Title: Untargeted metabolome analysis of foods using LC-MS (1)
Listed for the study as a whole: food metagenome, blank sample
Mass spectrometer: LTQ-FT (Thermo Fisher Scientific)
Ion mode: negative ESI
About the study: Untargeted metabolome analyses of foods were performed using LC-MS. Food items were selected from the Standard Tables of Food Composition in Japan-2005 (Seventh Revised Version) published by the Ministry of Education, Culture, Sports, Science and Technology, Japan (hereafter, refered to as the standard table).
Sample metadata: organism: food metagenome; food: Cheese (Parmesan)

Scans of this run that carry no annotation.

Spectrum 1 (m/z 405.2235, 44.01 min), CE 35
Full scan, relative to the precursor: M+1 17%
MZ | Int.
---: | ---:
180.0786 | 1
202.0800 | 100

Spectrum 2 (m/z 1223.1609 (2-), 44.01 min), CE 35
MZ | Int.
---: | ---:
879.5510 | 25
880.7028 | 8
921.8463 | 5
1053.1162 | 6
1053.7480 | 4
1056.2563 | 5
1062.5774 | 12
1068.4138 | 8
1071.0308 | 5
1077.4077 | 43
1086.4065 | 20
1094.8378 | 13
1129.2903 | 6
1190.5256 | 15
1193.4271 | 12
1196.6445 | 7
1199.4451 | 56
1202.4152 | 37
1205.1433 | 20
1205.8776 | 40
1208.4011 | 46
1548.6714 | 13
1549.7797 | 5
1773.9149 | 10
1775.0422 | 5
1843.8988 | 8
1845.0422 | 7
1978.5208 | 100

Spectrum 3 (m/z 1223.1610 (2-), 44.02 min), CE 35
MZ | Int.
---: | ---:
584.4515 | 7
751.7137 | 7
879.6400 | 55
886.5549 | 7
1053.2827 | 12
1062.2759 | 12
1068.2866 | 16
1077.2062 | 71
1086.0447 | 29
1094.7893 | 25
1129.2218 | 6
1141.5370 | 7
1150.1433 | 10
1187.2205 | 7
1190.0925 | 23
1190.9221 | 8
1193.1807 | 19
1193.8207 | 7
1196.3992 | 20
1199.2816 | 100
1202.1598 | 55
1205.1733 | 62
1205.8585 | 37
1208.1514 | 66
1530.7197 | 10
1548.6982 | 34
1773.9222 | 29
1843.9506 | 18

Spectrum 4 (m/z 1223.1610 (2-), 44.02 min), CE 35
MZ | Int.
---: | ---:
879.6271 | 45
880.6548 | 16
1053.2832 | 11
1062.3942 | 22
1068.4960 | 12
1077.3691 | 64
1078.1866 | 13
1086.0251 | 17
1086.9667 | 15
1094.8236 | 24
1190.5089 | 17
1191.1705 | 11
1193.3812 | 25
1194.2124 | 10
1196.9834 | 10
1199.5116 | 100
1200.3564 | 19
1202.4934 | 53
1203.3389 | 16
1205.4202 | 58
1206.3038 | 43
1208.4312 | 73
1548.6987 | 16
1549.6625 | 11
1773.9955 | 10
1774.9498 | 12
1844.1656 | 32
1844.9061 | 11

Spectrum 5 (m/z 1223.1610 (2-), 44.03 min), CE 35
MZ | Int.
---: | ---:
879.6349 | 61
880.6023 | 35
1068.8625 | 21
1071.6423 | 16
1077.2991 | 23
1078.0728 | 100
1086.8160 | 45
1095.2897 | 30
1150.7617 | 17
1185.1765 | 13
1190.6323 | 16
1191.2700 | 23
1193.6058 | 22
1194.2205 | 20
1199.6570 | 73
1200.4523 | 89
1202.9148 | 87
1203.7354 | 16
1205.6477 | 54
1206.3542 | 98
1208.6528 | 76
1209.2600 | 35
1548.6979 | 14
1549.6786 | 30
1774.9802 | 23
1775.9774 | 17
1844.9426 | 20
1845.9905 | 15

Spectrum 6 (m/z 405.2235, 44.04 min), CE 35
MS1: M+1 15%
MZ | Int.
---: | ---:
158.1159 | 1
202.1103 | 100
222.9910 | 1

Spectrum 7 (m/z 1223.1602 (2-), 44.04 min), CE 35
MZ | Int.
---: | ---:
584.4189 | 7
879.5389 | 41
880.5873 | 10
921.8412 | 7
1062.0571 | 10
1062.7458 | 8
1068.3835 | 15
1071.3911 | 10
1077.3451 | 79
1085.9722 | 21
1086.6517 | 15
1094.8386 | 21
1150.2272 | 10
1190.5054 | 30
1193.4934 | 28
1196.3788 | 8
1197.0107 | 11
1199.4839 | 100
1202.3663 | 50
1205.5248 | 79
1206.2380 | 19
1208.4464 | 77
1548.6991 | 23
1549.7998 | 9
1773.9921 | 19
1774.9310 | 12
1843.9324 | 14
1844.9491 | 9

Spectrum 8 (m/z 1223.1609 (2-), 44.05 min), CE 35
MZ | Int.
---: | ---:
879.6602 | 46
880.6005 | 17
1053.7665 | 12
1062.4136 | 15
1068.6409 | 20
1077.3826 | 77
1078.1628 | 15
1085.9810 | 14
1086.7438 | 25
1094.9427 | 19
1150.4691 | 13
1190.4811 | 30
1191.2936 | 15
1193.9224 | 25
1199.5281 | 100
1200.3247 | 22
1202.4358 | 54
1203.3066 | 20
1205.4490 | 64
1206.1274 | 38
1208.5194 | 67
1209.2191 | 17
1548.6083 | 21
1549.5923 | 18
1774.0111 | 12
1775.0374 | 11
1843.9681 | 17
1844.8666 | 12

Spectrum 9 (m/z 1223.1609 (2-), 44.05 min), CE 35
MZ | Int.
---: | ---:
879.5981 | 49
921.5864 | 7
1053.3103 | 15
1056.0195 | 6
1062.1556 | 9
1065.5725 | 6
1068.2805 | 17
1070.9285 | 8
1077.1941 | 60
1086.0587 | 41
1094.6444 | 24
1150.2490 | 8
1159.2562 | 6
1178.2280 | 6
1181.3708 | 6
1190.1440 | 24
1190.7947 | 7
1193.1951 | 27
1196.2930 | 10
1199.2794 | 100
1202.2397 | 62
1205.1620 | 34
1205.7875 | 36
1208.2346 | 61
1530.6543 | 13
1548.8978 | 22
1773.9213 | 20
1843.9518 | 19

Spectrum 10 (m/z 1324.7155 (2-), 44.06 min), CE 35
MZ | Int.
---: | ---:
771.9216 | 36
860.3835 | 22
938.0786 | 45
941.7443 | 18
992.6947 | 17
1120.6503 | 23
1157.2162 | 16
1209.4858 | 41
1214.6475 | 36
1215.3527 | 16
1243.5444 | 17
1254.8235 | 31
1263.6545 | 18
1281.1296 | 20
1285.1467 | 32
1301.1958 | 17
1303.0046 | 100
1306.7214 | 86
1566.2407 | 20
1748.5902 | 42
1828.7299 | 26
1858.4148 | 15
1894.8131 | 23
1902.7957 | 19
1921.6843 | 16
1950.4906 | 22
1957.8801 | 37
1992.7621 | 22

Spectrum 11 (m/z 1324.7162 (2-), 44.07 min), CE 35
MZ | Int.
---: | ---:
625.6720 | 7
734.5164 | 11
851.5648 | 6
853.6310 | 12
881.8929 | 30
982.2968 | 10
1092.4590 | 17
1130.8900 | 14
1131.5225 | 13
1157.6632 | 5
1179.0876 | 25
1192.7498 | 4
1209.7269 | 18
1222.8867 | 11
1234.2205 | 6
1240.9860 | 61
1276.8933 | 9
1302.4830 | 57
1306.5204 | 100
1307.7322 | 19
1664.8824 | 31
1841.0096 | 14
1860.1532 | 15
1901.7611 | 6
1917.8805 | 8
1960.2341 | 6
1969.9612 | 5
1980.5985 | 9

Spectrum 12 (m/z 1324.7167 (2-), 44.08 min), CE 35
MZ | Int.
---: | ---:
527.4495 | 13
555.4210 | 17
802.5093 | 6
1034.0226 | 9
1194.1066 | 3
1209.4973 | 4
1230.5277 | 8
1274.5688 | 19
1278.6090 | 5
1302.8273 | 23
1306.5278 | 13
1307.4661 | 9
1308.3413 | 24
1310.9420 | 9
1767.2333 | 3
1892.5958 | 5
1915.7654 | 40
1936.6515 | 10
1941.8412 | 18
1943.0033 | 5
1946.3929 | 20
1951.7408 | 100
1958.3932 | 5
1965.6910 | 10
1989.4052 | 7
1991.8849 | 19
1992.8417 | 12
1995.9778 | 12

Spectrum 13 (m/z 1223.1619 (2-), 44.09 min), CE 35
MZ | Int.
---: | ---:
879.6239 | 46
880.5903 | 36
1053.4995 | 12
1062.7700 | 23
1068.9822 | 17
1077.5786 | 62
1078.3328 | 43
1086.2466 | 14
1086.8595 | 33
1095.3049 | 36
1179.1083 | 13
1190.8407 | 33
1191.7683 | 19
1193.9202 | 44
1197.4148 | 22
1199.6975 | 75
1200.4097 | 88
1202.9082 | 81
1205.9387 | 100
1206.6991 | 32
1208.7073 | 77
1209.3589 | 58
1531.8320 | 13
1548.7504 | 14
1549.7833 | 24
1775.0021 | 29
1844.9747 | 16
1845.9054 | 12

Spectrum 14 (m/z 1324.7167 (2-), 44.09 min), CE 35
MZ | Int.
---: | ---:
670.4935 | 9
715.4666 | 38
753.4285 | 23
779.8983 | 12
817.2037 | 6
974.4885 | 7
994.8931 | 10
1033.7258 | 15
1085.4512 | 8
1102.7622 | 43
1104.3547 | 6
1122.1246 | 8
1209.6141 | 13
1222.4014 | 36
1240.1932 | 29
1262.7316 | 14
1279.8082 | 13
1280.6077 | 9
1288.0398 | 7
1289.5631 | 18
1292.9072 | 19
1302.0442 | 78
1302.9014 | 11
1305.0913 | 11
1305.6990 | 100
1306.6951 | 53
1650.7786 | 8
1883.5901 | 15

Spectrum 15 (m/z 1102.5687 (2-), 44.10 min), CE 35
MZ | Int.
---: | ---:
638.4304 | 27
639.5535 | 9
941.5726 | 13
947.6993 | 15
950.6543 | 15
956.7751 | 78
965.4601 | 22
966.1294 | 16
974.3961 | 22
1006.9340 | 10
1015.5297 | 13
1016.1406 | 15
1024.8470 | 47
1069.9651 | 25
1072.9604 | 46
1076.0286 | 10
1078.8766 | 91
1081.9243 | 52
1084.9603 | 100
1085.6542 | 24
1087.8536 | 82
1532.8051 | 16
1533.7136 | 10
1548.5800 | 15
1549.6447 | 12
1602.7998 | 12
1603.7390 | 9
1983.5184 | 64

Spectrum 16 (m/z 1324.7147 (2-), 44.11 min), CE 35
MZ | Int.
---: | ---:
404.2070 | 6
761.7333 | 23
942.8245 | 14
999.5461 | 33
1024.4922 | 8
1033.0591 | 7
1108.2928 | 10
1121.9327 | 11
1141.0903 | 18
1176.5488 | 17
1179.1381 | 29
1209.6727 | 14
1215.3120 | 4
1227.4307 | 10
1230.0409 | 9
1240.6420 | 54
1289.0460 | 4
1302.5769 | 100
1306.8829 | 19
1437.7069 | 5
1901.3395 | 6
1915.6661 | 17
1925.7672 | 5
1954.8787 | 6
1974.1764 | 6
1981.1077 | 39
1986.1683 | 5
1988.5505 | 19

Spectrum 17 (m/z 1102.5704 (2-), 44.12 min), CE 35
MZ | Int.
---: | ---:
638.5145 | 32
941.7733 | 19
946.6151 | 8
947.9711 | 20
956.8112 | 64
965.4822 | 23
966.2043 | 15
974.0006 | 9
974.6558 | 12
1015.4955 | 12
1016.1887 | 17
1024.7893 | 34
1060.7097 | 7
1064.0343 | 7
1069.8104 | 29
1072.5010 | 24
1073.1689 | 18
1078.9875 | 100
1081.9268 | 54
1084.8494 | 81
1085.6304 | 17
1087.8210 | 71
1532.8201 | 14
1533.8253 | 8
1548.6207 | 11
1549.7146 | 11
1602.7914 | 13
1603.8888 | 9

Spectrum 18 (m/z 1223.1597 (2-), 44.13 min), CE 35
MZ | Int.
---: | ---:
879.6752 | 30
880.6284 | 24
1053.6554 | 9
1062.7590 | 15
1068.6162 | 12
1069.4495 | 14
1071.5988 | 12
1077.7987 | 67
1086.8550 | 29
1095.0378 | 16
1095.6796 | 11
1150.7882 | 8
1190.9395 | 26
1193.5858 | 20
1194.3978 | 20
1197.2693 | 10
1199.9697 | 100
1200.7924 | 14
1202.7064 | 39
1203.3782 | 33
1205.9370 | 81
1206.7957 | 34
1208.9224 | 95
1548.7419 | 11
1549.6781 | 19
1774.9650 | 14
1775.7957 | 9
1845.0472 | 13

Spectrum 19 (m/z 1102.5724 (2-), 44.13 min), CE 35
MZ | Int.
---: | ---:
638.5170 | 37
932.5668 | 12
946.7283 | 12
947.7239 | 11
956.5941 | 59
957.2731 | 11
965.4838 | 20
974.0513 | 19
1015.6930 | 18
1024.5459 | 41
1025.1536 | 8
1057.7295 | 8
1060.5082 | 13
1069.7588 | 31
1072.6227 | 33
1073.2712 | 9
1075.8254 | 10
1078.6018 | 80
1079.2043 | 17
1081.7731 | 58
1084.8103 | 100
1085.7385 | 13
1087.6704 | 77
1532.8159 | 23
1548.6422 | 19
1602.1104 | 8
1602.9153 | 14
1833.8274 | 10

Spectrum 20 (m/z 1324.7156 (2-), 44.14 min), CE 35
MZ | Int.
---: | ---:
761.4517 | 1
1055.4969 | 1
1096.8372 | 1
1179.4895 | 3
1210.2537 | 2
1294.1248 | 1
1294.8491 | 1
1302.8240 | 5
1306.7960 | 2
1307.7769 | 2
1978.8275 | 1
1993.9196 | 100

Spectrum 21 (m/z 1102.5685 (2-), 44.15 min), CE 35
MZ | Int.
---: | ---:
638.4221 | 41
932.9026 | 12
941.8203 | 20
947.7186 | 13
950.4240 | 9
956.5138 | 42
957.1589 | 39
965.6288 | 34
974.0315 | 16
974.6364 | 17
1015.5648 | 16
1016.1865 | 12
1024.5723 | 28
1025.1884 | 20
1057.8708 | 11
1060.6301 | 9
1069.8875 | 30
1072.8669 | 35
1075.9512 | 10
1078.8604 | 98
1081.9028 | 52
1084.9353 | 100
1085.8003 | 20
1087.8967 | 79
1532.7704 | 19
1548.6488 | 17
1549.7186 | 11
1602.7905 | 16

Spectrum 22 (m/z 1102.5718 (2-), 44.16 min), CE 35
MZ | Int.
---: | ---:
638.5713 | 32
932.4808 | 7
941.7211 | 12
946.5492 | 11
947.7787 | 12
956.6466 | 59
965.5369 | 31
974.0747 | 19
1015.6938 | 22
1024.5186 | 34
1060.6412 | 12
1063.4625 | 11
1069.4897 | 10
1070.2682 | 10
1072.5796 | 25
1073.2188 | 8
1075.8376 | 13
1078.7002 | 83
1081.7271 | 44
1084.8691 | 100
1087.7407 | 52
1530.6805 | 9
1532.8319 | 18
1548.6466 | 14
1584.6283 | 6
1602.7594 | 13
1834.0719 | 8
1922.5704 | 24

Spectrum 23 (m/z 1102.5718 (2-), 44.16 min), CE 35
MZ | Int.
---: | ---:
638.4426 | 44
941.7363 | 15
947.8263 | 16
956.8820 | 77
957.6603 | 15
965.7312 | 44
974.2839 | 30
1015.5784 | 20
1016.2141 | 27
1024.6077 | 23
1025.3323 | 39
1069.7897 | 25
1072.9768 | 42
1073.7058 | 18
1076.3606 | 18
1078.6028 | 50
1079.2941 | 95
1081.8413 | 58
1084.5598 | 29
1085.1642 | 62
1085.7996 | 47
1087.9541 | 100
1088.8030 | 19
1532.7543 | 20
1533.8287 | 17
1548.7161 | 20
1549.7142 | 15
1602.6993 | 17

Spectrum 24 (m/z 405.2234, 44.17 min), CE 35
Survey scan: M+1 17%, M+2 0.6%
MZ | Int.
---: | ---:
125.8585 | 2
128.0458 | 1
130.0618 | 9
146.8115 | 4
159.1591 | 2
163.9619 | 19
180.0953 | 2
197.1571 | 5
202.0927 | 45
203.1859 | 44
223.1722 | 6
231.2758 | 2
241.2379 | 31
248.2730 | 2
251.0923 | 1
257.1082 | 20
275.1569 | 35
344.2575 | 8
361.4419 | 2
362.3488 | 15
370.3515 | 4
388.2238 | 100

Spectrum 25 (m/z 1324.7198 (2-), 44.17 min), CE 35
MZ | Int.
---: | ---:
797.3940 | 22
959.9384 | 10
960.9226 | 13
1009.9242 | 14
1022.2755 | 11
1036.4768 | 9
1048.8760 | 11
1055.5365 | 29
1112.6050 | 12
1152.3116 | 9
1170.5671 | 10
1179.5360 | 26
1186.0219 | 13
1206.9031 | 11
1209.7683 | 32
1210.6776 | 32
1278.9734 | 10
1281.0240 | 17
1301.8157 | 25
1302.9788 | 100
1306.6797 | 48
1307.4091 | 24
1309.5905 | 26
1936.9240 | 9
1956.5336 | 35
1985.4240 | 13
1986.5111 | 21
1995.4182 | 18

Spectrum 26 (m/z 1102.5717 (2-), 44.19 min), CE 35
MZ | Int.
---: | ---:
638.5371 | 34
932.5977 | 12
941.5858 | 15
946.6714 | 11
947.6486 | 13
950.3726 | 11
956.6592 | 85
965.4948 | 30
974.1006 | 26
1008.6737 | 9
1015.6425 | 30
1024.5969 | 34
1025.2172 | 10
1057.6748 | 7
1060.6083 | 16
1063.5176 | 7
1069.6809 | 23
1072.6106 | 49
1075.9116 | 17
1078.7345 | 100
1081.7031 | 63
1084.4719 | 52
1085.1378 | 49
1087.6675 | 84
1530.6412 | 7
1532.7649 | 20
1548.7760 | 19
1602.8177 | 19

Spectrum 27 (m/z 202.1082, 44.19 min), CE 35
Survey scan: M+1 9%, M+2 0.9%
MZ | Int.
---: | ---:
114.0921 | 3
115.0063 | 8
130.0129 | 15
131.0761 | 33
141.0227 | 6
158.0821 | 13
159.0502 | 100
185.0298 | 5

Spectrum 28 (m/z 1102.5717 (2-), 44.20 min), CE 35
MZ | Int.
---: | ---:
638.4966 | 35
932.8378 | 12
941.9390 | 15
947.7788 | 13
956.5488 | 39
957.2592 | 67
965.3608 | 13
966.1085 | 28
974.3528 | 25
1015.5659 | 15
1016.4005 | 25
1024.8528 | 41
1025.6322 | 17
1067.1921 | 12
1069.9010 | 23
1070.7158 | 15
1072.9573 | 42
1078.9468 | 100
1079.6847 | 26
1081.8909 | 59
1082.6794 | 13
1084.9442 | 76
1085.7410 | 63
1087.8802 | 54
1088.6334 | 36
1532.8984 | 16
1602.7235 | 15
1603.8524 | 12

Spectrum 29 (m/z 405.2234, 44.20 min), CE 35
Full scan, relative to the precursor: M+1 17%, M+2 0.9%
MZ | Int.
---: | ---:
128.0236 | 3
129.9890 | 4
147.0644 | 2
162.0949 | 4
164.1046 | 17
183.8874 | 1
202.0897 | 16
203.2118 | 19
223.1362 | 12
240.2148 | 3
241.1900 | 10
257.1615 | 20
258.3084 | 1
275.2451 | 39
277.2923 | 4
292.2380 | 3
344.3162 | 4
362.4065 | 5
370.2700 | 2
388.2989 | 100

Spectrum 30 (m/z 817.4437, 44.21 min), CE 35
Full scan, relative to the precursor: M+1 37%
MZ | Int.
---: | ---:
773.5212 | 100

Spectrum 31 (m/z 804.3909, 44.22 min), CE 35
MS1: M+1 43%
MZ | Int.
---: | ---:
243.1347 | 2
245.1833 | 4
334.3497 | 3
358.1751 | 1
443.3693 | 2
487.3785 | 6
542.3154 | 9
560.4327 | 17
657.4942 | 2
675.4046 | 100
724.4973 | 1
742.4384 | 6
760.4789 | 8
786.4851 | 25

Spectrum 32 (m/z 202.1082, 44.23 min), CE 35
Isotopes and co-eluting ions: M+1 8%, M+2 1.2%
MZ | Int.
---: | ---:
113.9857 | 3
114.9815 | 6
130.0557 | 14
131.0119 | 29
140.1223 | 1
141.1134 | 7
158.0100 | 14
159.0256 | 100
185.1124 | 5

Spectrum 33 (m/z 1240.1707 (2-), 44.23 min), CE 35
MZ | Int.
---: | ---:
1032.3632 | 69
1046.3778 | 5
1058.0726 | 5
1058.8182 | 10
1067.3403 | 55
1133.4043 | 11
1170.7332 | 34
1171.6766 | 11
1182.5820 | 6
1183.2732 | 6
1195.1555 | 6
1198.8809 | 14
1201.5913 | 6
1204.4062 | 8
1207.5312 | 29
1208.1946 | 19
1209.5024 | 29
1210.5410 | 13
1213.5636 | 7
1214.2767 | 17
1216.5122 | 100
1217.3311 | 7
1219.4539 | 41
1222.6167 | 59
1223.3022 | 38
1225.4418 | 74
1291.6333 | 15
1292.7358 | 5

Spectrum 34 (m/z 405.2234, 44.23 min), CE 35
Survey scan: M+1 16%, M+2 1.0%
MZ | Int.
---: | ---:
128.0341 | 3
130.1284 | 6
158.0003 | 2
161.9743 | 1
163.9703 | 9
180.1006 | 2
197.0934 | 2
202.1173 | 24
203.1975 | 35
222.8356 | 4
224.2242 | 1
225.0310 | 1
241.0858 | 13
248.1982 | 1
257.2003 | 19
258.2421 | 2
275.1209 | 42
277.2448 | 8
292.2693 | 2
370.2765 | 1
388.2055 | 100

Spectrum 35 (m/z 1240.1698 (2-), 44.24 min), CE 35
MZ | Int.
---: | ---:
1032.3864 | 83
1033.1279 | 17
1058.5818 | 18
1059.3793 | 9
1067.6016 | 68
1133.3502 | 9
1170.7635 | 40
1171.7866 | 24
1183.0024 | 15
1195.4893 | 10
1198.8503 | 9
1199.6819 | 10
1207.4572 | 28
1208.3604 | 36
1209.2058 | 14
1210.0007 | 26
1210.8997 | 27
1213.8989 | 21
1216.5022 | 100
1217.2275 | 54
1219.4781 | 44
1220.2345 | 11
1222.5417 | 55
1223.3506 | 99
1225.5178 | 83
1226.3734 | 16
1291.5383 | 14
1292.5797 | 10

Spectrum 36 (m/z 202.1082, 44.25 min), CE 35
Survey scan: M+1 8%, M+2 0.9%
MZ | Int.
---: | ---:
113.9502 | 10
130.0021 | 42
140.0752 | 7
156.1432 | 2
158.0174 | 100
184.0827 | 5

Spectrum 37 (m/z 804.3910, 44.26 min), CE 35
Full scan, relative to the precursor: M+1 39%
MZ | Int.
---: | ---:
243.1319 | 1
245.1572 | 3
334.3364 | 2
443.4366 | 2
487.4310 | 7
542.3755 | 8
560.3403 | 19
657.4265 | 2
675.4186 | 100
742.3218 | 7
760.4922 | 7
786.4485 | 29

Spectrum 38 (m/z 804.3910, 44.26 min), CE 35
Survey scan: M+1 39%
MZ | Int.
---: | ---:
243.1325 | 2
245.0094 | 5
334.2639 | 3
358.2057 | 1
443.4688 | 1
487.4194 | 8
488.2917 | 2
542.3746 | 8
543.3407 | 3
560.3632 | 19
561.3851 | 6
657.5034 | 3
658.4731 | 1
675.4244 | 100
676.4273 | 39
742.4745 | 4
743.4606 | 2
760.4346 | 8
761.5221 | 3
786.3973 | 29
787.3842 | 12

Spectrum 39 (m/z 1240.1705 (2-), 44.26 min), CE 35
MZ | Int.
---: | ---:
1032.4092 | 50
1046.3331 | 5
1058.0454 | 5
1058.7020 | 12
1067.1460 | 27
1067.7502 | 18
1133.1255 | 6
1149.8740 | 7
1170.6932 | 32
1171.8052 | 13
1182.6172 | 6
1195.4246 | 6
1198.9307 | 14
1202.0039 | 6
1204.5414 | 6
1207.5813 | 28
1208.2623 | 11
1209.1749 | 14
1209.8934 | 18
1210.9148 | 11
1213.9393 | 15
1216.4886 | 100
1217.2245 | 8
1219.4355 | 34
1222.8926 | 84
1225.4330 | 69
1291.5983 | 11
1292.7722 | 5

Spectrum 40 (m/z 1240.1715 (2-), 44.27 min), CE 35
MZ | Int.
---: | ---:
954.0247 | 4
1011.1331 | 6
1023.6057 | 7
1032.1514 | 61
1046.0865 | 4
1058.2777 | 17
1067.1543 | 41
1133.1333 | 6
1149.7262 | 4
1170.7148 | 42
1182.6805 | 10
1195.1973 | 5
1198.8115 | 13
1201.2511 | 5
1204.2952 | 4
1207.5342 | 40
1209.1287 | 19
1210.4562 | 19
1213.6892 | 10
1216.2157 | 100
1216.9108 | 12
1219.2377 | 29
1222.5925 | 83
1223.2000 | 13
1225.2214 | 61
1273.7146 | 4
1291.6053 | 19
1896.9182 | 9

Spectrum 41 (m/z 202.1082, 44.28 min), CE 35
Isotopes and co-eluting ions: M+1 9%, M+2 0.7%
MZ | Int.
---: | ---:
86.0071 | 1
114.0263 | 8
130.0066 | 39
140.1027 | 6
156.1055 | 2
158.0412 | 100
184.0997 | 5

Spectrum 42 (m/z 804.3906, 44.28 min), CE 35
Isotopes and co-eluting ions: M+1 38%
MZ | Int.
---: | ---:
243.1097 | 1
245.1987 | 4
334.2002 | 2
358.2588 | 2
443.2797 | 1
487.4250 | 7
542.4344 | 9
560.4397 | 19
577.4728 | 1
657.4158 | 3
675.4448 | 100
742.4796 | 7
760.5176 | 8
786.4294 | 26

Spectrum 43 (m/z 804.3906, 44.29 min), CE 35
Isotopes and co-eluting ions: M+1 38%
MZ | Int.
---: | ---:
243.1074 | 2
245.2427 | 5
334.2595 | 3
443.3837 | 2
487.2762 | 7
488.2283 | 3
542.3625 | 7
543.4125 | 3
560.3624 | 17
561.4173 | 6
577.5436 | 1
657.5301 | 3
658.5573 | 2
675.4377 | 100
676.3965 | 41
742.4401 | 6
743.5815 | 3
760.4606 | 8
761.4863 | 6
786.3745 | 31
787.4528 | 14

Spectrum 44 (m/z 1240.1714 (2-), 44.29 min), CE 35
MZ | Int.
---: | ---:
954.4994 | 5
1023.5935 | 5
1032.5109 | 61
1058.4526 | 14
1067.4133 | 37
1076.0679 | 5
1133.1523 | 8
1133.8083 | 5
1170.6920 | 34
1171.8350 | 13
1182.6776 | 7
1183.3303 | 6
1195.4277 | 6
1198.8999 | 13
1202.0081 | 4
1207.5931 | 34
1208.3083 | 16
1209.4650 | 21
1210.9341 | 9
1213.9507 | 15
1216.4857 | 90
1217.2622 | 8
1219.4680 | 33
1222.8655 | 100
1223.7789 | 5
1225.4561 | 67
1291.5928 | 13
1292.7615 | 4

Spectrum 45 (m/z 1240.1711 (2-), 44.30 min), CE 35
MZ | Int.
---: | ---:
1011.1758 | 7
1023.5508 | 8
1032.1157 | 60
1032.7786 | 8
1046.1373 | 7
1058.3352 | 21
1067.1511 | 41
1075.7214 | 6
1124.3279 | 5
1133.1064 | 11
1158.8271 | 5
1167.6958 | 7
1170.7460 | 47
1182.8347 | 12
1194.9825 | 6
1198.6284 | 17
1201.7224 | 7
1204.3586 | 6
1207.5365 | 36
1209.2587 | 25
1210.1421 | 15
1213.6724 | 16
1216.2802 | 100
1219.1349 | 39
1222.6050 | 84
1223.3191 | 11
1225.2380 | 75
1291.5366 | 19

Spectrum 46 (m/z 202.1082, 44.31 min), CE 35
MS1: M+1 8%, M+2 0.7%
MZ | Int.
---: | ---:
85.9544 | 1
113.9760 | 10
130.0723 | 41
140.1209 | 7
156.0922 | 2
158.0064 | 100
184.0776 | 5

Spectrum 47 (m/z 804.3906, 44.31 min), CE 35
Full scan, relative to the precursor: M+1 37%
MZ | Int.
---: | ---:
243.1977 | 2
245.2155 | 4
246.1854 | 1
334.3707 | 2
443.4538 | 2
487.3512 | 9
488.3242 | 3
542.3685 | 9
543.3767 | 3
560.3750 | 17
561.4840 | 6
657.4332 | 3
658.3483 | 2
675.4130 | 100
676.4147 | 37
742.3528 | 6
743.3908 | 2
760.4680 | 5
761.4468 | 3
786.4037 | 26
787.4513 | 10

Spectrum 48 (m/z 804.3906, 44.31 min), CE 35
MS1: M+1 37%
MZ | Int.
---: | ---:
243.0800 | 1
245.2166 | 4
246.2596 | 2
334.2845 | 2
487.2987 | 4
488.3730 | 6
489.3542 | 1
542.4435 | 1
543.5021 | 5
544.4493 | 2
560.3520 | 6
561.3851 | 16
562.4345 | 4
579.5352 | 1
658.5008 | 4
675.6352 | 24
676.4699 | 100
677.4424 | 27
743.4343 | 6
744.4101 | 2
761.5196 | 7
762.6249 | 3
787.3976 | 32
788.4446 | 8

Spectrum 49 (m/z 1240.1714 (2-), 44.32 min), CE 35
MZ | Int.
---: | ---:
1011.1854 | 5
1023.6647 | 7
1032.1910 | 67
1052.2783 | 4
1058.2812 | 17
1067.1107 | 41
1133.2340 | 10
1149.6812 | 9
1167.7882 | 5
1170.7460 | 46
1182.6929 | 10
1198.5391 | 12
1199.2990 | 4
1200.5081 | 5
1201.6694 | 9
1204.2247 | 7
1207.4749 | 43
1209.1997 | 20
1210.3204 | 16
1213.8315 | 12
1216.2782 | 100
1219.1936 | 41
1222.5771 | 78
1223.3531 | 6
1225.1971 | 67
1273.6062 | 5
1291.5530 | 15
1909.0731 | 4

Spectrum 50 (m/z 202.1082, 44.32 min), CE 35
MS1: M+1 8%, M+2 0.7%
MZ | Int.
---: | ---:
113.9528 | 3
115.0524 | 8
130.0164 | 18
131.0401 | 33
141.1047 | 8
157.0938 | 2
158.1994 | 17
159.0262 | 100
185.0894 | 5

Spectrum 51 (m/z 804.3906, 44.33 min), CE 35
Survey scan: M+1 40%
MZ | Int.
---: | ---:
243.2021 | 1
244.2243 | 1
245.1800 | 4
246.1526 | 2
334.2897 | 2
487.3459 | 3
488.4171 | 5
489.3636 | 1
542.5256 | 3
543.3799 | 8
544.4494 | 2
560.3998 | 4
561.3809 | 15
562.4348 | 3
578.5450 | 1
658.1498 | 2
675.6391 | 22
676.4601 | 100
677.4205 | 30
743.5209 | 8
744.4571 | 1
760.9434 | 1
761.5521 | 8
762.5624 | 3
787.4245 | 37
788.5096 | 10
